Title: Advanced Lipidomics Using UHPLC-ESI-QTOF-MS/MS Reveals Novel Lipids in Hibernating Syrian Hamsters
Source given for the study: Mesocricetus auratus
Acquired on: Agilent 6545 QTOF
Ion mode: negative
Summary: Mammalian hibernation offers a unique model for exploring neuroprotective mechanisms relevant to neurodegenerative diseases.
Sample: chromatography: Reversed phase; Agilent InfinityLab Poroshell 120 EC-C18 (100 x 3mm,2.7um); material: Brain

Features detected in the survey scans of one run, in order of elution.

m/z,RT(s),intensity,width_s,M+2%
142.051,42,1.3e3,6,-
469.169,42,1.2e3,4,-
200.056,42,1.2e3,5,-
111.081,42,1.2e3,12,-
233.066,42,1.2e3,3,-
157.050,42,1.1e3,9,-
197.082,42,1.1e3,11,-
81.035,42,1.1e3,14,-
365.122,42,1.0e3,8,-
260.078,42,1.0e3,3,-
339.108,42,9.6e2,7,-
375.129,42,8.3e2,6,-
413.142,42,6.4e2,4,-
177.040,42,6.2e2,5,-
110.984,44,3.8e3,3,-
145.013,44,3.6e3,5,-
218.994,44,3.6e3,3,-
229.072,44,3.5e3,4,-
83.050,44,3.4e3,9,-
185.081,44,3.3e3,10,-
144.067,44,3.3e3,4,-
257.103,44,3.3e3,4,-
127.040,44,3.2e3,4,-
1010.027,44,3.1e3,4,-
141.092,44,3.0e3,11,-
138.056,44,2.8e3,5,-
182.045,44,2.8e3,6,-
259.118,44,2.8e3,4,-
255.087,44,2.5e3,9,-
259.082,44,2.4e3,5,-
159.029,44,2.2e3,4,-
271.118,44,2.2e3,7,-
125.061,44,2.0e3,11,-
421.186,44,2.0e3,10,-
213.076,44,2.0e3,6,-
397.186,44,2.0e3,3,-
311.112,44,2.0e3,10,-
455.191,44,1.9e3,5,-
143.071,44,1.8e3,19,-
315.144,44,1.7e3,3,-
439.197,44,1.7e3,4,-
183.066,44,1.6e3,10,-
199.097,44,1.6e3,6,-
331.140,44,1.5e3,4,-
437.181,44,1.5e3,9,-
241.072,44,1.5e3,5,-
283.082,44,1.5e3,5,-
168.028,44,1.5e3,4,-
423.201,44,1.4e3,10,-
214.048,44,1.4e3,4,-
283.117,44,1.3e3,10,-
333.119,44,1.2e3,5,-
186.078,44,1.1e3,5,-
355.139,44,1.1e3,9,-
225.076,44,1.0e3,10,-
367.139,44,8.8e2,5,-
353.123,44,8.5e2,5,-
435.165,44,7.2e2,6,-
101.024,45,3.5e3,7,-
201.039,45,3.3e3,3,-
93.034,45,2.6e3,9,-
171.028,45,2.6e3,4,-
137.024,45,2.5e3,6,-
103.040,45,2.1e3,5,-
43.019,45,2.0e3,5,-
126.003,45,1.8e3,5,-
68.996,45,1.7e3,6,-
125.024,45,1.7e3,13,-
232.046,45,1.7e3,7,-
153.055,45,1.5e3,11,-
155.035,45,1.1e3,10,-
100.040,45,1.1e3,4,-
131.071,46,3.0e3,4,-
169.051,46,1.9e3,10,-
1085.892,46,1.4e3,4,-
325.127,46,1.4e3,9,-
385.150,46,1.0e3,5,-
347.135,46,9.3e2,9,-
371.133,46,9.0e2,7,-
363.131,46,8.6e2,5,-
44.999,46,5.9e2,11,-
143.107,47,3.6e3,5,-
116.072,47,3.2e3,4,-
239.091,47,2.2e3,10,-
175.098,47,2.0e3,9,-
253.108,47,1.4e3,11,-
164.039,47,1.4e3,6,-
293.103,47,1.3e3,5,-
107.050,47,1.3e3,14,-
419.169,47,1.2e3,5,-
369.176,47,8.4e2,6,-
212.093,47,6.2e2,4,-
165.055,48,3.3e3,5,-
157.087,48,2.7e3,6,-
187.097,48,2.5e3,11,-
137.060,48,2.2e3,9,-
167.071,48,2.0e3,7,-
109.030,48,1.8e3,11,-
113.097,48,1.8e3,10,-
123.045,48,1.7e3,12,-
141.055,48,1.7e3,13,-
139.076,48,1.6e3,11,-
205.051,48,1.6e3,5,-
193.087,48,1.5e3,7,-
267.124,48,1.5e3,10,-
299.113,48,1.3e3,11,-
251.092,48,1.3e3,12,-
195.065,48,1.2e3,6,-
237.077,48,1.1e3,10,-
135.081,48,1.1e3,10,-
114.023,48,9.5e2,5,-
401.217,48,9.3e2,12,-
175.076,48,9.1e2,10,-
596.243,48,6.3e2,6,-
279.087,48,5.6e2,7,-
127.113,49,3.6e3,6,-
151.113,49,3.6e3,4,-
235.097,49,3.2e3,5,-
213.113,49,2.5e3,11,-
201.113,49,2.4e3,6,-
277.108,49,2.2e3,5,-
214.145,49,2.2e3,6,-
239.128,49,1.8e3,10,-
181.086,49,1.8e3,12,-
233.118,49,1.8e3,6,-
221.082,49,1.8e3,7,-
149.060,49,1.7e3,6,-
295.118,49,1.7e3,11,-
385.222,49,1.6e3,7,-
399.201,49,1.6e3,11,-
123.081,49,1.6e3,11,-
95.050,49,1.6e3,12,-
144.045,49,1.5e3,5,-
163.076,49,1.4e3,6,-
121.065,49,1.4e3,11,-
245.139,49,1.3e3,9,-
211.097,49,1.2e3,12,-
205.086,49,1.2e3,6,-
253.081,49,1.2e3,10,-
99.023,49,1.1e3,4,-
301.129,49,1.1e3,11,-
407.206,49,1.1e3,11,-
265.107,49,1.1e3,7,-
562.242,49,1.1e3,4,-
231.102,49,1.1e3,11,-
165.091,49,9.9e2,12,-
147.045,49,9.0e2,5,-
137.097,49,8.9e2,15,-
327.144,49,7.4e2,10,-
580.252,49,7.2e2,6,-
357.156,49,7.1e2,6,-
133.066,49,5.9e2,7,-
608.283,49,5.8e2,7,-
319.153,49,5.7e2,10,-
177.055,49,5.6e2,10,-
83.014,50,3.4e3,12,-
228.160,50,3.4e3,4,-
179.107,50,2.7e3,10,-
121.029,50,2.7e3,4,-
177.091,50,2.5e3,7,-
393.227,50,2.4e3,5,-
345.170,50,2.4e3,5,-
343.212,50,2.3e3,9,-
221.118,50,2.3e3,6,-
249.113,50,2.3e3,6,-
239.068,50,2.3e3,3,-
223.097,50,2.1e3,7,-
139.113,50,2.1e3,6,-
411.238,50,2.0e3,5,-
263.129,50,1.8e3,7,-
389.194,50,1.7e3,5,-
279.123,50,1.7e3,10,-
299.150,50,1.6e3,9,-
151.075,50,1.6e3,14,-
242.141,50,1.5e3,4,-
84.012,50,1.4e3,10,-
269.139,50,1.3e3,13,-
255.123,50,1.2e3,12,-
425.217,50,1.2e3,10,-
209.082,50,1.1e3,13,-
564.257,50,1.1e3,6,-
65.002,50,1.1e3,9,-
379.176,50,1.1e3,6,-
191.071,50,1.0e3,9,-
560.226,50,9.8e2,4,-
578.238,50,9.6e2,5,-
165.128,50,9.4e2,6,-
261.133,50,9.0e2,5,-
321.170,50,8.7e2,11,-
321.134,50,8.3e2,9,-
168.042,50,8.2e2,18,-
335.150,50,7.8e2,4,-
437.217,50,7.8e2,5,-
339.145,50,7.7e2,10,-
393.190,50,7.2e2,6,-
429.211,50,6.9e2,5,-
153.128,51,2.5e3,5,-
409.222,51,2.0e3,6,-
391.211,51,1.9e3,7,-
92.026,51,1.8e3,10,-
